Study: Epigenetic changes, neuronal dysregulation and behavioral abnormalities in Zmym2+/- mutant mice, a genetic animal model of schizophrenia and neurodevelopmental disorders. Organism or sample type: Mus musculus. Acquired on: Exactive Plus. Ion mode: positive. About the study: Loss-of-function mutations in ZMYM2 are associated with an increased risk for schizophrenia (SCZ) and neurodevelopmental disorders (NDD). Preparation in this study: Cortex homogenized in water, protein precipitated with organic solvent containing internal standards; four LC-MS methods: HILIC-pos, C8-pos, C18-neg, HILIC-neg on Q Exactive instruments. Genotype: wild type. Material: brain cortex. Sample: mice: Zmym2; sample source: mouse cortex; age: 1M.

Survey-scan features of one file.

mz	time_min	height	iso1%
915.640	9.99	7.2e4	-
790.678	9.99	3.8e5	58
827.702	9.99	1.7e5	-
892.687	10.00	2.4e5	83
540.464	10.00	1.1e5	-
704.621	10.00	8.8e4	-
486.417	10.00	7.8e4	-
802.572	10.00	5.3e5	52
800.655	10.00	5.2e5	46
803.672	10.00	4.3e5	-
428.374	10.00	1.6e5	-
442.390	10.00	1.3e5	-
556.459	10.00	8.9e4	-
432.886	10.00	7.4e4	-
796.556	10.00	7.3e4	-
824.656	10.00	7.3e4	-
669.659	10.01	1.5e5	-
887.549	10.01	1.2e5	50
690.638	10.01	1.1e5	-
835.618	10.01	8.2e4	-
650.646	10.01	3.9e5	46
626.501	10.01	7.7e4	-
843.742	10.02	5.2e5	54
670.599	10.02	2.6e5	-
632.635	10.02	2.2e5	50
919.660	10.02	1.8e5	66
648.594	10.02	9.4e4	53
668.656	10.02	3.3e5	-
902.670	10.02	1.9e5	47
804.673	10.02	1.1e5	-
797.700	10.02	8.9e4	-
411.384	10.03	7.6e4	-
857.683	10.03	2.8e5	-
621.631	10.03	1.1e5	-
896.653	10.03	9.6e4	60
662.609	10.03	8.6e4	-
894.696	10.03	8.5e4	-
586.542	10.03	2.6e5	52
653.549	10.04	1.2e5	-
856.680	10.04	5.2e5	-
838.717	10.04	4.3e5	-
848.273	10.04	1.2e5	71
858.686	10.04	1.0e5	-
636.630	10.05	4.2e5	39
840.647	10.05	2.0e5	53
618.620	10.05	1.1e5	48
940.287	10.05	1.0e5	-
771.655	10.05	8.2e4	-
938.288	10.05	1.0e5	-
658.612	10.06	3.8e5	41
821.647	10.06	2.8e5	55
839.718	10.06	2.6e5	37
669.442	10.06	2.0e5	50
688.623	10.06	1.3e5	-
591.497	10.06	1.2e5	-
676.661	10.06	8.5e4	-
716.654	10.06	7.7e4	-
314.278	10.06	7.4e4	-
685.414	10.06	3.8e5	49
603.534	10.06	1.1e5	51
605.550	10.08	2.7e5	35
614.610	10.08	9.4e4	-
824.699	10.08	2.7e5	56
583.567	10.08	1.6e5	42
826.671	10.08	8.4e4	-
806.605	10.09	3.0e5	52
828.587	10.09	1.7e5	-
607.567	10.09	4.6e5	45
880.666	10.09	1.4e5	53
656.620	10.10	3.3e5	-
829.590	10.10	7.9e4	-
837.645	10.11	1.5e5	58
657.624	10.12	1.4e5	-
553.461	10.12	2.9e5	38
663.534	10.12	2.3e5	41
796.667	10.12	7.6e4	-
697.577	10.13	8.3e4	-
880.680	10.15	1.3e5	66
852.670	10.15	2.1e5	44
922.662	10.15	8.5e4	71
645.524	10.16	1.8e5	-
841.718	10.16	1.7e5	-
502.468	10.16	7.5e4	-
339.290	10.17	4.5e5	24
624.594	10.17	3.5e5	47
802.634	10.17	3.0e5	52
496.510	10.17	3.0e5	32
680.568	10.17	2.4e5	-
638.610	10.17	2.3e5	47
863.661	10.17	1.6e5	-
682.600	10.17	1.5e5	-
389.306	10.17	1.0e5	-
687.555	10.17	9.3e4	-
510.526	10.17	8.2e4	-
674.610	10.17	2.8e5	55
268.300	10.17	1.4e5	-
695.538	10.17	1.3e5	65
868.606	10.18	1.9e5	57
501.465	10.18	1.8e5	-
934.650	10.18	1.3e5	-
